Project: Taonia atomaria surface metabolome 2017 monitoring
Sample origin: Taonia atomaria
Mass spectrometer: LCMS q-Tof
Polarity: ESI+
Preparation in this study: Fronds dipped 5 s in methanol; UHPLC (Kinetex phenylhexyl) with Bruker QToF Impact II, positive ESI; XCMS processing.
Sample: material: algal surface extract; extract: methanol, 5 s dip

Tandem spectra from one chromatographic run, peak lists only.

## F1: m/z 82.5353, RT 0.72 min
strong (>30%): 80.0341
medium (5-30%): 58.9970 71.0286 77.0085 81.0332
weak (<5%): 59.9980 60.9950 69.0266 69.0565 70.0270 72.0273 78.0314 79.0346

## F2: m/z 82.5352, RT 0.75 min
strong (>30%): 71.0287 80.0341
medium (5-30%): 58.9972 69.0268 72.0276 77.0084 81.0329
weak (<5%): 60.0215 60.9946 62.0238 78.0096 78.0319 79.0052

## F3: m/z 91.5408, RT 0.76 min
strong (>30%): 71.0290 80.0344
medium (5-30%): 62.0234 81.0333 82.0138 89.0401
weak (<5%): 58.9975 60.0217 69.0268 72.0281 77.0083 78.0359 83.0382

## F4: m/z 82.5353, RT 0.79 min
strong (>30%): 80.0341
medium (5-30%): 71.0286 81.0329
weak (<5%): 58.9974 60.0000 61.9933 69.0257 72.0273 73.0289 77.0078 78.0088 78.0318

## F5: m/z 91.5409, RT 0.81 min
strong (>30%): 71.0287 80.0342
medium (5-30%): 81.0332 83.0382 89.0398
weak (<5%): 46.9860 56.9645 58.9973 62.0243 62.9825 72.0276 74.0335 77.0079 78.0361 82.0131 84.0370 87.0425 90.0377

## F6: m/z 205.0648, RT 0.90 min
strong (>30%): 80.9478 85.0285 205.0682
medium (5-30%): 82.9451
weak (<5%): 59.0728 62.9815 64.0156 86.9940 101.0222 111.0084 123.0131 128.9512 129.0217 144.1005 160.0464 161.0309 164.9221 192.0643

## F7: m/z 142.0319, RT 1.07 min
strong (>30%): 80.9477 82.9447 118.0347
medium (5-30%): 68.9811 82.0130 84.0799 90.9788 91.9793 92.9772 95.0201 97.0771 100.0236 108.9900 119.0352 123.0125 127.0002 135.9997 137.0294

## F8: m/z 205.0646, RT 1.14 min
strong (>30%): 80.9475 85.0285 205.0685
medium (5-30%): 62.9811 82.9452 85.0169 137.0285 164.9201
weak (<5%): 86.0304 86.9917 93.0681 125.0071 132.0336 138.9054 145.0491 159.9711 167.9707 188.9908

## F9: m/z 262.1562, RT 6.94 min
strong (>30%): 91.0546 203.1253
medium (5-30%): 61.0103 79.0211 117.0708 204.1276 205.1265
weak (<5%): 81.0002 92.0587 95.0160 102.0370 129.0692 161.0790 165.0717 169.0670 201.1077 219.1208 239.1445

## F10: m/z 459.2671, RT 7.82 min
strong (>30%): 121.0134 137.0086 171.0141 281.1394 299.1492
medium (5-30%): 91.0540 153.0040 155.0190 172.0150 203.1256 263.1288 264.1289 279.1245 297.1347 298.1356 300.1519 301.1452 315.1425

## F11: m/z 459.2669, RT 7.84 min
strong (>30%): 121.0133 137.0085 171.0136 299.1493
medium (5-30%): 91.0555 153.0038 155.0190 172.0135 263.1281 279.1235 281.1391 282.1420 297.1336 300.1510 301.1480 315.1448
weak (<5%): 122.0134 298.1351

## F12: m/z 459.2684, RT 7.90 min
strong (>30%): 121.0137 137.0087 171.0142 299.1497
medium (5-30%): 91.0547 153.0040 155.0191 172.0146 263.1279 279.1233 281.1392 282.1389 297.1339 300.1519 301.1476 315.1447 441.2629 459.2750

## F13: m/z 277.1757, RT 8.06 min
strong (>30%): 235.1694
medium (5-30%): 57.0695 161.0972 179.1066 203.1245 219.1380 236.1736 277.1795
weak (<5%): 91.0540 119.0848 145.1027 159.1157 162.0986 177.0912 201.0465 219.0576 220.1408 237.1772

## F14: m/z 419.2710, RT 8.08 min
strong (>30%): 419.2769
medium (5-30%): 267.1573 347.2181 359.1831 401.2671 417.2616
weak (<5%): 171.1393 179.1083 180.1095 194.9405 265.1385 268.1582 280.9925 319.2252 327.2278 359.2163 402.2668 417.2312

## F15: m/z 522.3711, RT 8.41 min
strong (>30%): 236.1507 520.3638
medium (5-30%): 144.1016 162.1115
weak (<5%): 218.1392 237.1515 417.3019 504.3668

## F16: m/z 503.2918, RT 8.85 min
strong (>30%): 443.2771 500.3946 503.2980
medium (5-30%): 444.2810 445.2830 501.3999
weak (<5%): 62.0595 81.0698 81.0766 105.0710 119.0851 129.0547 133.1025 148.9573 247.2256 269.2060 361.2745 362.2775

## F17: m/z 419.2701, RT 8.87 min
strong (>30%): 199.0940 319.1880 387.2506
medium (5-30%): 182.0913 249.1466 267.1562 320.1918 361.2354 388.2534 401.2668 417.2613
weak (<5%): 83.0099 84.0172 200.0976 214.0806 250.1508 293.1710 402.2699

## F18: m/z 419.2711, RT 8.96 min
strong (>30%): 199.0941 249.1465 319.1882 387.2509
medium (5-30%): 83.0102 84.0179 182.0923 189.1256 200.0973 214.0814 250.1510 267.1576 293.1720 320.1914 333.2033 388.2540 401.2668 419.2770

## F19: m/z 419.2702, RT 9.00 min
strong (>30%): 83.0104 84.0180 199.0941 249.1464 251.1254 319.1875 419.2763
medium (5-30%): 98.0333 181.0846 182.0910 189.1248 214.0806 250.1494 293.1728 320.1910 333.2036 387.2508 401.2644

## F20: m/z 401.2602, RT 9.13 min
strong (>30%): 69.0698 81.0695 93.0691 95.0857 107.0862 109.1027 119.0857 123.0846 133.1011 135.1163 149.1305 173.1311 311.2917 399.2445

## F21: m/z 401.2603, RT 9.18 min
strong (>30%): 69.0696 81.0703 93.0699 95.0855 105.0695 119.0856 187.1471

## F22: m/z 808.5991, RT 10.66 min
strong (>30%): 808.6107
medium (5-30%): 806.5951
weak (<5%): 184.0733 406.3279 429.2982 504.3692 505.3709 522.3793 805.5871

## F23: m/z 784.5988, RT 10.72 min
strong (>30%): 782.5945
medium (5-30%): 184.0734 480.3686 498.3780 522.3791

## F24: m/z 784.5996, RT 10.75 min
strong (>30%): 784.6103
medium (5-30%): 782.5950
weak (<5%): 184.0733 480.3682 498.3759 522.3787

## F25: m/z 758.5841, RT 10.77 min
strong (>30%): 758.5941
weak (<5%): 184.0720 456.3691 474.3785 502.3539 520.3628 653.5135 756.5796

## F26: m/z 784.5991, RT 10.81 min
strong (>30%): 784.6107
medium (5-30%): 782.5958
weak (<5%): 184.0731 313.2740 480.3691 504.3703 522.3812 679.5282

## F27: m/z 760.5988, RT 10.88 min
strong (>30%): 760.6100
medium (5-30%): 758.5947
weak (<5%): 184.0730 456.3684 474.3818 504.3678

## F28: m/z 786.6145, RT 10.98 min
strong (>30%): 786.6254
medium (5-30%): 305.2118 784.6110
weak (<5%): 81.0695 91.0543 184.0726 259.2043 267.2118 285.2430 306.2138 313.2743 333.2427 359.2579 482.3857 500.3961 504.3692 522.3798 783.5964

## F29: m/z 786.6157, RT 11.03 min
strong (>30%): 786.6252
medium (5-30%): 184.0735 305.2107 784.6100
weak (<5%): 81.0694 133.1006 201.1633 259.2049 285.2242 285.2432 306.2142 313.2740 333.2433 359.2587 504.3687 522.3789 681.5450 783.5985

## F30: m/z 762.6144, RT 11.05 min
strong (>30%): 760.6096 762.6243
medium (5-30%): 759.5979
weak (<5%): 184.0729 305.2113 307.2268 333.2425 335.2583 336.2597 474.3774 506.3855 758.5950
